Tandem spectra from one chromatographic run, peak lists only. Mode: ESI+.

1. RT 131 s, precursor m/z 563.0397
ions <- data.frame(MZ = c(293.0135, 146.0575, 292.9405, 293.9973, 543.5076, 373.0563, 409.9555, 422.1747, 271.0302, 224.9809, 441.5414, 523.7317, 364.0051, 478.0322, 403.2209, 251.1759, 436.9418, 506.4258, 471.8631, 378.9988, 515.1328, 258.0113, 382.1839, 397.1038, 237.0782, 363.0077, 398.0249, 467.0271, 479.2063, 311.0238, 493.1830, 250.0108, 296.0098, 307.1181, 365.1081, 427.0433),
  I = c(100, 15, 11, 9, 9, 9, 8, 8, 8, 7, 7, 7, 7, 7, 7, 6, 6, 6, 6, 6, 6, 6, 6, 6, 5, 5, 5, 5, 5, 5, 5, 5, 5, 5, 5, 5))

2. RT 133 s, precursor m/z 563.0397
ions <- data.frame(MZ = c(293.0101, 294.0101, 311.0265, 271.0323, 474.4634, 189.1411, 196.0734, 402.1389, 483.2223, 337.0984, 454.5439, 517.2880, 249.0164, 363.0070, 378.1549, 133.0649, 155.1045, 212.9199, 271.9995, 284.9338, 303.0644, 443.1792, 488.0339, 516.7328, 292.0744, 252.1312, 274.9907, 531.9658, 149.0631, 292.9440, 461.0088, 496.7388, 500.1781, 514.8968, 141.1007, 328.0526),
  I = c(100, 24, 12, 12, 11, 9, 8, 8, 8, 8, 8, 7, 7, 7, 7, 7, 7, 7, 7, 7, 7, 7, 7, 7, 6, 6, 6, 6, 6, 6, 6, 6, 6, 6, 6, 6))

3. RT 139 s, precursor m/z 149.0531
ions <- data.frame(MZ = c(105.0335, 130.0864, 77.0296, 91.0544),
  I = c(100, 16, 10, 8))

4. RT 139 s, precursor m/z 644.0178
ions <- data.frame(MZ = c(644.0120, 149.0619, 337.0995, 640.9892, 456.0005, 641.5120, 144.9108, 602.0119, 631.7852, 555.3826, 622.0087, 132.0814, 328.1141, 424.0483, 510.9414, 289.1184, 370.1214, 575.1009, 393.1069, 481.1489, 231.1259, 329.9441, 230.1295, 150.0637, 315.1121, 392.9553, 540.0233, 604.9995, 641.3267, 205.0894, 267.9308, 286.1296, 393.9740, 426.1800, 436.1521, 468.2147),
  I = c(100, 17, 12, 10, 8, 7, 7, 7, 7, 6, 6, 6, 6, 6, 6, 6, 6, 6, 6, 6, 5, 5, 5, 5, 5, 5, 5, 5, 5, 4, 4, 4, 4, 4, 4, 4))

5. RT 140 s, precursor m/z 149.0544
ions <- data.frame(MZ = c(105.0326, 130.0878, 80.9929, 102.0573, 117.0498),
  I = c(100, 8, 5, 5, 3))

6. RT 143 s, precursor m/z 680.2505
ions <- data.frame(MZ = c(365.1357, 337.1051, 366.1348, 338.1097, 337.0624, 407.2336, 339.1070, 511.4299, 364.1979, 367.1388, 452.8804, 365.0580, 465.0718, 234.1187, 547.0880, 640.4099, 252.1363, 338.0647, 385.0299),
  I = c(100, 50, 18, 7, 6, 4, 3, 3, 3, 3, 3, 3, 3, 2, 2, 2, 2, 2, 2))

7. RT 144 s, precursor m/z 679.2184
ions <- data.frame(MZ = c(365.1335, 337.1032, 366.1387, 338.1054, 367.1524, 518.6883, 346.1043, 277.0069, 383.0056, 420.0803, 324.8771, 479.1931, 215.1324, 278.8199, 373.0209, 385.1610, 453.2437, 617.0175, 120.9932, 282.0051, 493.9584, 591.0483, 354.9995, 567.2715, 407.0479),
  I = c(100, 41, 25, 13, 5, 3, 3, 3, 3, 3, 3, 2, 2, 2, 2, 2, 2, 2, 2, 2, 2, 2, 2, 2, 2))

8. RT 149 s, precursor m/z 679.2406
ions <- data.frame(MZ = c(365.1342, 337.1055, 366.1366, 338.1102, 540.0106, 337.1857, 604.0255, 312.8702, 345.0177, 367.1322, 345.0505, 463.5096, 299.0659, 408.1848, 530.5039, 612.0114),
  I = c(100, 44, 18, 11, 3, 3, 3, 2, 2, 2, 2, 2, 2, 2, 2, 2))

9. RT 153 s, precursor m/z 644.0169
ions <- data.frame(MZ = c(644.0096, 149.0568, 602.0310, 641.5156, 197.0953, 456.8472, 315.3289, 498.0387, 562.0102, 394.9590, 629.1711, 348.0838, 427.9821, 560.9699, 186.0616, 241.9563, 318.0098, 480.1858, 559.9099, 420.8890, 521.5989, 530.0349, 361.0068, 389.9246, 282.0808, 608.3629, 640.9914, 182.9603, 331.1192, 331.1508, 478.9002, 487.8681, 509.4942, 230.1497, 262.0674, 327.1798),
  I = c(100, 37, 27, 13, 12, 12, 11, 11, 10, 9, 9, 9, 9, 9, 9, 9, 9, 8, 8, 8, 8, 8, 8, 8, 8, 8, 8, 7, 7, 7, 7, 7, 7, 6, 6, 6))

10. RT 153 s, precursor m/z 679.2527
ions <- data.frame(MZ = c(365.1346, 337.1029, 338.1078, 366.1408, 328.7226, 431.1145, 246.0681, 385.1546, 444.6785, 618.0248, 222.1121, 375.0060, 164.0825, 472.4968, 505.5739, 274.0110, 337.0447, 485.0223, 153.0533, 278.1513, 355.3752, 482.0625, 388.9780, 493.5689, 160.9914, 582.1245),
  I = c(100, 44, 17, 12, 4, 3, 3, 3, 3, 3, 3, 3, 3, 3, 3, 2, 2, 2, 2, 2, 2, 2, 2, 2, 2, 2))

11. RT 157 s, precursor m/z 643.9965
ions <- data.frame(MZ = c(149.0599, 602.0005, 623.9676, 578.5736, 424.1864, 561.1713, 641.0148, 518.0050, 564.0455, 206.1159, 258.1305, 448.1706, 581.2760, 179.0023, 412.1289, 570.5018, 130.0642, 305.1703, 337.0933, 565.4230, 314.9082, 133.0547, 223.1004, 315.1203, 440.0831, 487.5651, 502.5312, 512.2505, 553.0550, 566.8384, 266.0677, 285.1370, 316.1262, 344.9943, 456.8134, 603.6700),
  I = c(100, 55, 46, 44, 42, 42, 40, 39, 38, 36, 36, 36, 36, 35, 35, 35, 34, 34, 34, 32, 31, 30, 30, 30, 30, 30, 30, 30, 30, 30, 29, 29, 29, 29, 29, 29))

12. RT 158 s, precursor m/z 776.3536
ions <- data.frame(MZ = c(462.2379, 463.2395, 464.2422, 391.0329, 337.1031, 462.1651, 420.1043, 524.2278, 371.0326, 463.1919, 644.0059, 506.1041, 508.6800, 692.0276, 534.0706, 568.0995, 640.0316, 622.0057, 321.1392, 407.0567, 476.0378, 773.1322, 711.5610, 145.0459, 338.1079, 637.7279, 773.4070, 560.4528, 664.5090, 772.3915, 135.0010, 440.5049, 464.4968, 569.9607, 634.3688, 229.9520),
  I = c(100, 34, 13, 9, 7, 6, 5, 5, 5, 5, 5, 4, 4, 4, 4, 4, 4, 4, 4, 4, 4, 4, 4, 3, 3, 3, 3, 3, 3, 3, 3, 3, 3, 3, 3, 3))

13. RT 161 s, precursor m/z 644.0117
ions <- data.frame(MZ = c(644.0065, 149.0615, 596.2604, 642.0234, 540.0113, 258.0637, 389.0843, 474.0005, 514.1218, 337.0937, 438.2372, 640.2493, 218.9627, 435.4736, 544.6036, 632.2740, 333.1075, 594.8775, 271.0535, 339.1172, 369.9674, 440.9195, 486.1385, 541.3031, 171.1152, 208.0005, 257.0929, 329.1151, 546.0729, 564.5237, 630.2400, 122.0192, 185.0392, 226.8374, 315.1244, 409.0604),
  I = c(100, 11, 10, 9, 8, 7, 7, 7, 7, 6, 6, 6, 6, 6, 6, 6, 6, 6, 6, 6, 6, 6, 6, 6, 5, 5, 5, 5, 5, 5, 5, 5, 5, 5, 5, 5))

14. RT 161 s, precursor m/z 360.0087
ions <- data.frame(MZ = c(163.0756, 164.0810, 105.0379, 268.1722, 176.9347, 116.9122, 167.0215, 233.9304, 270.1212, 158.9947, 133.0313, 179.0693, 181.0735, 127.0385, 206.9700, 328.3366, 147.0450, 318.3753, 161.0257, 192.0625, 233.0754, 275.9490, 85.0254, 213.0831, 356.0279, 106.0706, 120.0812, 184.9924, 322.2142, 326.1356, 164.9304, 334.9856, 340.0681, 330.6749, 345.2125, 132.0457),
  I = c(100, 17, 14, 8, 8, 7, 7, 7, 7, 6, 6, 6, 6, 6, 6, 6, 6, 6, 5, 5, 5, 5, 5, 5, 5, 5, 5, 5, 5, 5, 5, 5, 5, 4, 4, 4))

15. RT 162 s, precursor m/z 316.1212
ions <- data.frame(MZ = c(149.0587, 105.0338, 150.0619),
  I = c(100, 14, 11))

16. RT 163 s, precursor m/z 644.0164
ions <- data.frame(MZ = c(365.1374, 602.0036, 595.0635, 334.0902, 389.0853, 567.9525, 352.1519, 325.1712, 528.8251, 329.1537, 249.9460, 496.9995, 149.0566, 177.0583, 528.1832, 582.0172, 136.0752, 229.1457, 364.0263, 533.9464, 190.9766, 240.1299, 452.9414, 484.2167, 532.2164, 208.0847, 319.0547, 348.9930, 206.1142, 293.1560, 328.1668, 351.2192, 490.0074, 80.9483, 151.0412, 457.1787),
  I = c(100, 80, 72, 61, 55, 55, 52, 50, 50, 48, 47, 47, 45, 45, 45, 44, 41, 41, 41, 41, 39, 39, 39, 39, 39, 37, 37, 37, 36, 36, 36, 36, 36, 34, 34, 34))

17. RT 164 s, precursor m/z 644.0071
ions <- data.frame(MZ = c(644.0130, 149.0620, 641.0021, 581.9743, 282.0860, 456.0199, 641.5220, 206.1171, 533.1703, 641.2438, 217.1199, 327.1866, 372.9566, 630.0040, 150.0638, 289.9987, 571.9933, 257.1033, 377.0561, 341.1030, 601.8726, 609.0464, 149.9504, 313.1949, 318.0594, 454.0035, 487.5554, 572.6691, 582.9639, 255.0559, 213.1252, 250.9350, 253.0320, 286.1346, 447.6957, 541.0819),
  I = c(100, 31, 21, 14, 13, 13, 12, 11, 11, 11, 10, 10, 10, 9, 9, 9, 9, 9, 9, 8, 8, 8, 8, 8, 8, 8, 8, 8, 8, 8, 7, 7, 7, 7, 7, 7))

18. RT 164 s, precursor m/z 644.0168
ions <- data.frame(MZ = c(644.0112, 315.1299, 640.9981, 149.0624, 267.8724, 524.0477, 641.4851, 327.2072, 641.1647, 438.9010, 271.0226, 182.0473, 329.1353, 365.8394, 399.1292, 205.0856, 308.0017, 488.2437, 641.3717, 299.1439, 345.2081, 353.1987, 540.8413, 589.0849, 301.9500, 476.5172, 581.2253, 106.0372, 212.1057, 306.1080, 554.1317, 569.1183, 332.1495, 380.7346, 410.9241, 552.6578),
  I = c(100, 17, 17, 14, 7, 7, 7, 7, 7, 6, 6, 5, 5, 5, 5, 5, 5, 5, 5, 4, 4, 4, 4, 4, 4, 4, 4, 4, 4, 4, 4, 4, 4, 4, 4, 4))

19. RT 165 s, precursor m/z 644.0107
ions <- data.frame(MZ = c(644.0137, 345.0515, 149.0670, 640.9898, 602.0261, 308.3192, 315.1357, 538.0249, 365.1466, 551.6469, 390.3768, 262.8926, 337.1159, 499.7028, 214.1664, 562.3232, 564.0100, 642.3866, 430.9939, 573.9423, 189.0254, 271.1473, 301.0645, 481.0005, 505.1773, 574.1389, 609.7868, 193.9627, 215.1590, 637.9810, 285.9496, 373.1655, 520.0027, 279.1006, 288.0549, 325.1326),
  I = c(100, 14, 12, 11, 10, 10, 10, 10, 9, 9, 8, 8, 8, 8, 8, 8, 8, 8, 7, 7, 7, 7, 7, 7, 7, 7, 7, 7, 7, 7, 6, 6, 6, 6, 6, 6))

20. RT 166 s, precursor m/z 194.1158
ions <- data.frame(MZ = c(194.1179, 135.0389, 140.0318, 167.0699, 156.9821, 176.0908, 155.0352, 165.0022, 136.9284, 136.0437),
  I = c(100, 28, 13, 8, 8, 7, 7, 7, 6, 5))

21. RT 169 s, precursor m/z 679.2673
ions <- data.frame(MZ = c(365.1360, 337.1048, 366.1357, 338.1058, 365.0920, 531.2296, 369.1514, 521.7574, 144.0731, 258.1813, 337.1935, 549.1484, 455.4464, 637.9861, 221.1062, 410.1298, 475.7842, 532.4756, 338.0634, 363.1218, 455.0620, 407.1129, 604.2645, 170.0588, 365.2314, 236.9086, 443.1972, 465.1515, 159.0646, 194.1371, 277.1887, 285.0293, 613.3314, 348.8328, 380.0649, 336.8775),
  I = c(100, 57, 36, 19, 7, 4, 4, 4, 3, 3, 3, 3, 3, 3, 3, 3, 3, 3, 3, 3, 3, 3, 3, 3, 3, 3, 3, 3, 2, 2, 2, 2, 2, 2, 2, 2))

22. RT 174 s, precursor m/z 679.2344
ions <- data.frame(MZ = c(365.1347, 337.1036, 366.1357, 338.1142, 367.1420, 676.2637, 163.0752, 494.4830, 622.0118, 581.2969, 169.0988, 298.1311, 364.9415, 508.1271, 207.1011, 262.1034, 183.1072, 206.1174, 309.9959, 503.2389, 414.1924, 438.3235, 383.8980, 551.2026, 187.1061, 454.7614, 504.0936),
  I = c(100, 73, 19, 13, 6, 4, 3, 3, 3, 3, 3, 2, 2, 2, 2, 2, 2, 2, 2, 2, 2, 2, 2, 2, 2, 2, 2))

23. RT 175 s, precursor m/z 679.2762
ions <- data.frame(MZ = c(365.1351, 337.1024, 366.1380, 338.1062, 367.1314, 339.1156, 366.1007, 363.9712, 257.1114, 317.1452, 328.1112, 345.9745, 495.0150, 267.0623, 345.9960, 397.1584, 510.2421, 333.0128, 338.2019, 570.5690, 263.1130, 338.0547, 416.0530, 622.0325),
  I = c(100, 50, 27, 11, 6, 5, 4, 3, 2, 2, 2, 2, 2, 2, 2, 2, 2, 2, 2, 2, 2, 2, 2, 2))

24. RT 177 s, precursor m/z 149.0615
ions <- data.frame(MZ = c(149.0592, 105.0339, 106.0364, 118.0257, 120.0221, 82.0139, 95.0497, 132.0992, 90.9069),
  I = c(100, 29, 6, 2, 2, 2, 1, 1, 1))

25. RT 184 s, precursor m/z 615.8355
ions <- data.frame(MZ = c(243.9447, 232.9238, 246.9201, 413.9755, 291.9348, 558.0101, 287.9467, 393.9748, 331.9584, 241.9451, 455.9961, 269.9369, 274.9274, 247.9330, 477.9842, 289.9446, 290.9267, 391.9691, 182.9669, 337.0992, 248.9132, 245.9348, 212.9194, 309.9479, 349.9593, 539.9973, 238.9697, 225.9345, 439.1140, 244.9238, 373.9637, 204.9741, 250.9094, 224.9100, 166.0996, 263.9452),
  I = c(100, 68, 56, 49, 49, 48, 47, 46, 44, 43, 41, 40, 37, 37, 37, 35, 30, 29, 29, 29, 27, 26, 25, 24, 24, 24, 22, 22, 22, 21, 21, 21, 21, 20, 20, 20))

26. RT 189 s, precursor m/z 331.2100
ions <- data.frame(MZ = c(149.0593, 331.2083, 329.1958, 150.0629, 105.0310),
  I = c(100, 61, 5, 4, 3))

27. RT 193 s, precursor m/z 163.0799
ions <- data.frame(MZ = c(105.0330, 106.0394, 149.0645, 139.9850, 148.0532, 124.0453, 140.0299, 111.0236, 124.9966, 99.0455),
  I = c(100, 31, 27, 24, 20, 19, 18, 17, 17, 13))

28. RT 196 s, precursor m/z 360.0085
ions <- data.frame(MZ = c(163.0755, 105.0332, 164.0777, 257.0509, 227.0975, 329.6642, 357.0412, 272.9976, 159.0534, 210.2168, 341.2899, 312.0866, 137.0600, 245.1083, 105.0147, 316.8921, 319.1943, 332.1960, 163.0233, 215.0252, 314.1096, 319.0646, 333.9410, 277.0877, 153.1239, 256.1471, 175.1483, 172.9877, 234.9760, 299.1444, 233.0803, 233.1473, 262.9954, 273.2115, 337.2041, 334.9567),
  I = c(100, 33, 19, 10, 8, 8, 7, 7, 7, 7, 7, 6, 6, 6, 6, 6, 6, 6, 6, 6, 6, 6, 6, 5, 5, 5, 5, 5, 5, 5, 4, 4, 4, 4, 4, 4))

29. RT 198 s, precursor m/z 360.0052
ions <- data.frame(MZ = c(163.0763, 164.0764, 165.0856, 235.1456, 105.0336, 140.0643, 255.0855, 297.9929, 325.1657, 330.8581, 192.0785, 283.1184, 307.9969, 247.0216, 276.0073, 130.0685, 188.1190, 238.1220, 116.0680, 266.0807, 314.1180, 318.9957, 354.9450, 286.1418, 84.0770, 317.1773, 320.9577, 340.1531, 117.9752, 161.1330, 245.0914, 289.9618, 339.2310, 239.1501, 265.2291, 297.9034),
  I = c(100, 27, 24, 14, 13, 13, 9, 9, 9, 9, 9, 9, 9, 8, 8, 8, 8, 8, 7, 7, 7, 7, 7, 7, 6, 6, 6, 6, 6, 6, 6, 6, 6, 6, 6, 6))

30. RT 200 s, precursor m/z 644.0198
ions <- data.frame(MZ = c(348.0192, 149.0593, 253.1479, 641.5209, 408.0484, 564.1262, 325.2134, 368.9149, 228.8880, 217.1078, 290.9322, 360.0518, 533.5140, 169.1343, 327.1402, 576.1419, 362.0730, 523.1904, 580.0781, 608.2330, 625.3475, 641.0021, 641.2629, 315.1071, 432.9621, 453.0537, 179.0082, 581.5086, 302.0807, 479.2528, 526.0688, 556.4686, 185.1641, 245.9436, 334.9968, 344.0607),
  I = c(100, 87, 85, 85, 83, 72, 70, 70, 68, 62, 62, 62, 62, 60, 60, 60, 57, 57, 57, 57, 57, 57, 57, 55, 55, 55, 53, 53, 51, 51, 51, 51, 49, 49, 49, 49))

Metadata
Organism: Homo sapiens
Instrument: impact
Study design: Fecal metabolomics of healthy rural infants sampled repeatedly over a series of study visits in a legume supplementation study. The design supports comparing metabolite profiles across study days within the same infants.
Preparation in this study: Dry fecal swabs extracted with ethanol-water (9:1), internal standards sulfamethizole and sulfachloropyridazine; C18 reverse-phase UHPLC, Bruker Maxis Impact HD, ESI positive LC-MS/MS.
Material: feces
Extract: ethanol-water (9:1)
Clinical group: healthy
Time: day 24
Method: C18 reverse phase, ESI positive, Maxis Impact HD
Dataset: Malawi Legume Study
Repository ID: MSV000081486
